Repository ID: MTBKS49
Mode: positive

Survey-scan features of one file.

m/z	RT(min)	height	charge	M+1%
637.261	12.53	8.5e1	-	-
676.230	12.53	5.7e1	-	-
656.274	12.53	4.2e1	-	-
674.228	12.54	8.1e1	-	-
543.354	12.55	4.6e1	-	-
557.390	12.56	5.0e1	-	-
478.707	12.56	4.9e1	-	-
511.230	12.56	4.1e1	-	-
383.256	12.57	3.6e1	-	-
285.168	12.58	4.6e1	-	-
785.486	12.58	4.3e1	-	-
427.209	12.58	3.8e1	-	-
112.517	12.61	4.0e1	-	-
243.882	12.62	1.1e2	-	-
848.461	12.62	4.9e1	-	-
408.262	12.63	3.9e1	-	-
245.877	12.63	4.9e1	-	-
223.986	12.63	3.5e1	-	-
599.419	12.64	6.1e1	-	-
427.202	12.64	4.3e1	2	52
478.202	12.65	8.8e1	-	-
276.050	12.65	7.9e1	-	-
659.425	12.65	4.0e1	-	-
842.518	12.66	5.6e1	-	-
776.468	12.66	3.5e1	-	-
383.160	12.67	1.1e2	-	-
469.275	12.67	9.7e1	-	-
824.504	12.67	9.1e1	-	-
145.956	12.67	8.0e1	-	-
732.407	12.67	5.4e1	-	-
297.076	12.67	3.8e1	-	-
847.464	12.68	8.7e1	-	-
726.442	12.68	7.2e1	-	-
381.155	12.68	5.4e1	-	-
815.458	12.68	4.7e1	-	-
811.358	12.68	4.3e1	-	-
883.419	12.68	3.8e1	-	-
747.378	12.68	3.6e1	-	-
655.446	12.68	3.5e1	-	-
279.158	12.68	8.1e1	-	-
547.356	12.68	6.5e1	1	47
691.406	12.68	4.5e1	-	-
839.494	12.68	4.5e1	-	-
647.428	12.68	4.2e1	-	-
297.071	12.68	3.9e1	-	-
731.401	12.69	1.1e2	-	-
383.157	12.69	1.1e2	2	38
483.250	12.69	6.0e1	-	-
478.704	12.69	5.8e1	-	-
848.486	12.69	5.5e1	-	-
205.084	12.69	5.5e1	-	-
689.280	12.69	4.9e1	-	-
831.462	12.70	8.3e1	-	-
557.380	12.70	8.0e1	-	-
731.396	12.71	1.1e2	-	-
442.196	12.71	5.9e1	-	-
842.507	12.71	5.9e1	1	85
145.954	12.72	7.7e1	-	-
483.257	12.72	6.4e1	-	-
864.419	12.72	4.8e1	-	-
727.443	12.72	4.2e1	-	-
845.445	12.73	8.3e1	-	-
349.135	12.73	3.9e1	-	-
838.517	12.74	6.8e1	-	-
732.396	12.74	5.3e1	-	-
907.545	12.74	4.9e1	-	-
899.391	12.74	4.7e1	-	-
625.436	12.74	4.4e1	-	-
824.512	12.74	1.4e2	1	56
775.460	12.74	6.8e1	-	-
909.407	12.74	5.4e1	-	-
759.455	12.74	4.2e1	-	-
786.407	12.75	3.8e1	-	-
758.456	12.75	3.8e1	-	-
616.414	12.76	5.7e1	-	-
658.288	12.76	4.7e1	-	-
617.414	12.76	4.5e1	-	-
640.287	12.76	4.3e1	-	-
740.436	12.76	3.7e1	-	-
597.404	12.77	8.3e1	1	48
863.410	12.77	6.9e1	-	-
852.529	12.77	5.6e1	-	-
835.456	12.77	4.9e1	-	-
527.239	12.78	8.7e1	2	53
838.529	12.78	6.3e1	-	-
673.285	12.79	8.2e1	1	53
826.510	12.79	4.4e1	-	-
727.447	12.79	4.1e1	-	-
409.268	12.79	9.8e1	-	-
461.319	12.79	6.2e1	-	-
642.444	12.79	5.1e1	-	-
776.460	12.79	4.3e1	-	-
142.987	12.79	3.6e1	-	-
469.277	12.80	8.7e1	-	-
726.434	12.81	6.3e1	-	-
515.328	12.81	5.5e1	-	-
865.405	12.81	5.5e1	-	-
528.237	12.81	5.4e1	-	-
908.556	12.81	4.7e1	-	-
740.451	12.81	4.4e1	-	-
